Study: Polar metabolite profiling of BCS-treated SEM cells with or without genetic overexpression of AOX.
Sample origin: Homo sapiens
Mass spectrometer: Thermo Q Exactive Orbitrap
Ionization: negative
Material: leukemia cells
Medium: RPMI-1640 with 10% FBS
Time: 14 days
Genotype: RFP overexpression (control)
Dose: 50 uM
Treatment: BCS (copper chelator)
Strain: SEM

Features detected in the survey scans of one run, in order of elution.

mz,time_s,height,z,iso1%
138.999,1083,1.4e5,-,-
85.752,1083,1.2e5,-,-
489.853,1083,1.1e5,-,-
363.886,1083,1.1e5,-,-
354.860,1083,1.1e5,-,-
73.727,1083,1.0e5,-,-
72.535,1083,9.7e4,-,-
182.964,1083,9.4e4,-,-
556.806,1083,8.1e4,-,-
484.850,1084,6.1e5,-,-
683.443,1084,4.9e5,-,-
897.708,1085,1.3e6,1,20
666.282,1085,6.3e5,-,-
825.230,1085,6.1e5,-,-
860.052,1085,6.1e5,-,-
309.951,1085,5.1e5,-,-
203.987,1085,4.0e5,-,-
878.214,1085,3.3e5,2,107
932.698,1085,3.2e5,-,-
79.865,1085,3.0e5,-,-
706.783,1085,2.7e5,-,-
163.015,1085,2.2e5,-,-
574.820,1085,2.0e5,-,-
100.001,1085,1.6e5,-,-
732.428,1085,1.6e5,-,-
76.200,1085,1.5e5,-,-
70.313,1085,1.5e5,-,-
699.775,1085,1.3e5,-,-
87.974,1085,1.2e5,-,-
401.082,1085,1.2e5,-,-
83.726,1085,9.9e4,-,-
286.974,1085,9.1e4,-,-
526.828,1086,7.2e5,-,-
294.876,1086,1.2e5,-,-
440.923,1086,1.2e5,-,-
687.283,1086,8.2e4,-,-
202.953,1086,1.2e6,-,-
613.301,1086,6.9e5,-,-
895.373,1086,6.2e5,-,-
560.317,1086,6.2e5,-,-
468.855,1086,5.8e5,-,-
792.245,1086,4.9e5,-,-
686.781,1086,4.4e5,-,-
408.884,1086,3.6e5,-,-
124.001,1086,2.9e5,-,-
167.961,1086,2.7e5,-,-
134.973,1086,2.1e5,-,-
825.396,1086,2.0e5,-,-
789.742,1086,1.9e5,-,-
73.978,1086,1.6e5,-,-
335.059,1086,1.4e5,-,-
359.891,1086,1.3e5,-,-
188.870,1086,1.2e5,-,-
984.179,1086,1.2e5,-,-
102.990,1086,1.1e5,-,-
248.895,1086,1.1e5,-,-
257.921,1086,1.1e5,-,-
648.119,1086,1.1e5,-,-
458.910,1086,1.0e5,-,-
335.398,1086,1.0e5,-,-
352.945,1086,8.6e4,-,-
392.938,1086,8.1e4,-,-
99.748,1086,7.6e4,-,-
620.814,1087,2.3e5,-,-
228.913,1087,1.2e5,-,-
661.451,1087,6.4e4,-,-
164.978,1088,1.0e6,-,-
789.408,1088,7.4e5,-,-
269.958,1088,6.1e5,-,-
825.062,1088,2.8e5,-,-
838.396,1088,2.4e5,-,-
803.073,1088,2.1e5,-,-
228.839,1088,2.0e5,-,-
527.329,1088,1.7e5,-,-
163.994,1088,1.5e5,-,-
82.087,1088,1.3e5,-,-
294.769,1088,1.3e5,-,-
918.712,1088,1.3e5,-,-
384.875,1088,1.2e5,-,-
694.803,1088,1.1e5,-,-
334.732,1088,1.1e5,-,-
400.653,1088,1.0e5,-,-
634.299,1088,9.5e4,-,-
313.917,1088,8.1e4,-,-
481.887,1088,7.8e4,-,-
401.073,1088,6.4e4,-,-
229.024,1089,2.1e5,-,-
253.927,1089,1.3e5,-,-
185.082,1089,1.3e5,-,-
136.983,1089,1.0e5,-,-
101.989,1089,9.8e4,-,-
760.762,1089,9.1e4,-,-
294.773,1089,8.4e4,-,-
334.738,1089,6.8e4,-,-
614.305,1089,6.7e4,-,-
454.351,1090,1.8e5,-,-
138.020,1091,9.1e5,-,-
185.976,1091,1.7e5,-,-
154.947,1091,1.3e5,-,-
199.955,1092,6.5e4,-,-
